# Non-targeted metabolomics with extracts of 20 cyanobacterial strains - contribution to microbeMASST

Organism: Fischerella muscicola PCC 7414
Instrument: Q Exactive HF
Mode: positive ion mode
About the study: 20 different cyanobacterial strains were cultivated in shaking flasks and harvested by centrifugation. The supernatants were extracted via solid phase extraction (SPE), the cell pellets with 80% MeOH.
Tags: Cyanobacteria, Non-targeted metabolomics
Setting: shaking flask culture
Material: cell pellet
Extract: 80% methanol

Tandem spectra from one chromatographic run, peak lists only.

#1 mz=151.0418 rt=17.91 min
• 73.0471 → 36
• 75.0266 → 30
• 75.0441 → 50
• 77.0234 → 22
• 81.0705 → 32
• 91.0582 → 30
• 93.0368 → 26
• 93.0545 → 51
• 95.0338 → 24
• 95.0858 → 46
• 105.0701 → 24
• 109.0649 → 27
• 109.1012 → 36
• 151.0419 → 100

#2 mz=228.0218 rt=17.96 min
• 57.0706 → 87
• 224.2569 → 100

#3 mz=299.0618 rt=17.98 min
• 73.0475 → 15
• 91.0579 → 16
• 221.8640 → 17
• 268.9963 → 39
• 285.0284 → 100

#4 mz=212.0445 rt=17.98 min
• 97.9071 → 32
• 212.0463 → 100
